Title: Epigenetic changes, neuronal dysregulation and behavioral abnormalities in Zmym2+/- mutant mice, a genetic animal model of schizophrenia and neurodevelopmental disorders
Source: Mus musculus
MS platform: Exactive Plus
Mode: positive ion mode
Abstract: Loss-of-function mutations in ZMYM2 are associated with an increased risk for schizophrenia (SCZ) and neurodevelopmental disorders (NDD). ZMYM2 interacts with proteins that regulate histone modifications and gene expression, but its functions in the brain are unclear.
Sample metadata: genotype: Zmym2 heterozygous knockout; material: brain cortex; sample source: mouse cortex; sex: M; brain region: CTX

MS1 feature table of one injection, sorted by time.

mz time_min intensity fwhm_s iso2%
684.344 3.37 1.1e5 3 -
237.148 3.38 1.6e5 30 -
466.228 3.38 1.2e5 3 -
383.204 3.38 8.1e4 37 -
325.162 3.39 1.0e5 43 -
377.180 3.39 2.9e5 4 -
464.285 3.39 8.8e4 4 -
302.269 3.40 4.6e5 4 -
249.196 3.40 1.3e5 3 -
258.206 3.40 7.8e4 5 -
318.191 3.41 1.7e5 8 -
459.220 3.41 1.5e5 11 -
313.162 3.41 1.4e5 16 -
504.040 3.41 1.1e5 3 45
297.168 3.41 7.3e4 43 -
508.311 3.41 9.4e4 3 -
397.183 3.42 7.3e4 30 -
290.269 3.42 9.3e4 3 -
385.183 3.43 2.1e5 22 -
392.227 3.43 1.0e5 7 -
552.337 3.43 8.2e4 3 -
225.109 3.44 1.9e5 6 -
399.177 3.45 1.9e5 3 -
365.045 3.45 1.1e5 3 -
380.228 3.45 7.7e4 12 -
337.199 3.46 7.9e4 31 -
236.076 3.46 1.3e5 2 -
290.985 3.46 1.0e5 5 46
656.071 3.49 1.1e5 3 17
268.188 3.50 3.7e5 4 -
236.162 3.50 1.2e5 4 -
261.109 3.50 2.9e5 6 -
552.265 3.50 1.8e5 3 -
384.295 3.50 1.6e5 4 -
367.269 3.50 7.9e4 4 -
500.083 3.51 2.7e5 3 6
505.038 3.51 1.9e5 3 -
309.167 3.51 1.0e5 33 -
239.127 3.51 9.8e4 8 -
366.106 3.51 9.5e4 5 -
459.238 3.51 7.8e4 3 -
251.127 3.52 7.4e5 4 -
273.109 3.52 3.6e5 4 -
356.279 3.53 1.4e5 3 -
268.238 3.53 3.1e5 3 -
238.177 3.53 1.0e5 3 -
436.254 3.54 1.3e5 8 -
463.217 3.54 8.7e4 3 -
316.284 3.54 2.9e5 3 -
235.133 3.54 1.6e5 6 -
283.153 3.54 7.2e4 44 -
441.210 3.55 1.0e5 25 -
343.209 3.56 1.1e5 4 -
289.141 3.56 9.0e4 5 -
347.221 3.56 6.4e5 3 -
227.211 3.56 1.2e5 4 -
369.203 3.56 8.8e4 3 -
836.543 3.56 8.3e4 18 -
368.264 3.56 8.1e4 3 -
280.188 3.57 1.0e5 3 -
293.084 3.57 9.3e4 3 -
281.173 3.57 1.3e5 11 -
304.284 3.57 1.1e5 3 -
272.221 3.57 1.0e5 4 -
451.148 3.57 8.4e4 228 -
276.217 3.57 7.3e4 5 -
362.217 3.58 3.5e5 6 -
360.310 3.58 2.3e5 3 -
329.078 3.58 2.0e5 3 -
288.129 3.58 1.6e5 4 -
328.284 3.58 1.4e5 3 -
299.162 3.58 8.3e4 4 -
307.096 3.58 3.2e5 3 -
223.169 3.59 1.2e5 29 -
638.301 3.59 1.6e5 3 -
605.277 3.60 9.1e4 3 -
241.179 3.60 8.2e4 25 -
320.243 3.61 2.2e5 3 -
346.222 3.61 7.9e4 18 -
531.241 3.61 1.6e5 4 -
526.285 3.61 9.3e4 5 -
452.249 3.62 3.8e5 5 -
455.225 3.62 8.8e4 6 -
466.264 3.62 7.6e4 5 -
364.269 3.62 2.4e5 3 -
353.081 3.63 7.3e5 3 -
348.126 3.63 3.1e5 3 -
450.269 3.63 1.8e5 3 -
369.055 3.63 1.1e5 3 -
266.172 3.63 6.2e5 3 -
244.190 3.63 4.2e5 3 -
331.099 3.63 4.0e5 3 -
457.204 3.63 2.8e5 4 -
255.195 3.63 1.9e5 5 -
362.142 3.63 1.4e5 3 -
237.185 3.64 2.1e5 5 -
346.295 3.64 7.3e4 4 -
408.295 3.64 1.8e5 3 -
333.049 3.64 1.1e5 3 -
305.172 3.64 1.0e5 4 -
